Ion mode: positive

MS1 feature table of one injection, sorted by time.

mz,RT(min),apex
239.966,2.66,7.5e3
272.933,2.66,7.0e3
495.258,2.66,5.3e3
458.255,2.66,4.3e3
360.212,2.66,4.3e3
392.197,2.66,4.2e3
440.256,2.66,3.3e3
593.907,2.67,1.0e4
594.104,2.67,8.3e3
593.704,2.67,6.9e3
458.262,2.67,3.8e3
742.389,2.67,3.7e3
257.975,2.67,8.2e3
118.122,2.67,4.6e3
742.131,2.67,4.2e3
699.355,2.68,6.3e3
368.697,2.68,6.2e3
695.991,2.68,5.6e3
667.091,2.68,4.4e3
584.974,2.68,4.2e3
701.962,2.68,3.9e3
701.768,2.68,3.8e3
667.343,2.68,3.6e3
638.296,2.68,3.4e3
357.219,2.68,3.2e3
687.317,2.68,4.2e3
699.101,2.68,4.0e3
702.165,2.68,3.8e3
585.142,2.68,3.6e3
272.186,2.69,2.0e4
377.145,2.69,8.8e3
215.125,2.69,8.5e3
577.350,2.69,5.4e3
627.789,2.69,5.0e3
336.194,2.69,4.2e3
387.154,2.69,3.6e3
617.361,2.69,2.4e4
814.918,2.69,2.0e4
605.310,2.69,2.0e4
417.451,2.69,1.5e4
417.703,2.69,1.5e4
556.264,2.69,1.4e4
450.502,2.69,1.4e4
537.612,2.69,8.3e3
627.293,2.69,6.7e3
616.300,2.69,6.7e3
672.349,2.69,6.1e3
399.125,2.69,5.6e3
414.740,2.69,5.1e3
833.890,2.69,4.9e3
683.024,2.69,4.2e3
568.911,2.69,3.7e3
409.722,2.69,3.7e3
674.334,2.69,3.4e3
450.251,2.70,1.5e4
257.979,2.70,7.5e3
407.187,2.70,7.2e3
599.996,2.70,7.0e3
328.158,2.70,4.8e3
147.091,2.70,1.0e4
787.371,2.70,9.0e3
830.199,2.70,6.3e3
787.117,2.70,5.6e3
830.000,2.70,4.5e3
630.308,2.70,4.3e3
830.793,2.70,4.2e3
688.334,2.70,3.5e3
953.706,2.70,3.4e3
402.234,2.70,3.4e3
948.961,2.71,2.2e4
947.963,2.71,1.8e4
766.562,2.71,1.5e4
766.362,2.71,1.2e4
766.762,2.71,1.1e4
541.286,2.71,1.1e4
957.946,2.71,1.0e4
393.757,2.71,9.2e3
957.698,2.71,8.9e3
793.383,2.71,8.4e3
830.401,2.71,8.4e3
766.962,2.71,7.5e3
830.598,2.71,6.3e3
793.181,2.71,6.3e3
413.238,2.71,5.6e3
958.448,2.71,5.5e3
793.582,2.71,5.2e3
766.158,2.71,5.0e3
506.623,2.71,4.3e3
437.863,2.71,4.2e3
630.099,2.71,4.1e3
638.977,2.71,4.1e3
953.950,2.71,4.1e3
330.203,2.71,3.7e3
792.982,2.71,3.7e3
957.441,2.71,3.6e3
991.226,2.71,3.5e3
550.644,2.71,3.5e3
763.566,2.71,3.4e3
967.182,2.71,3.3e3
774.147,2.71,3.3e3
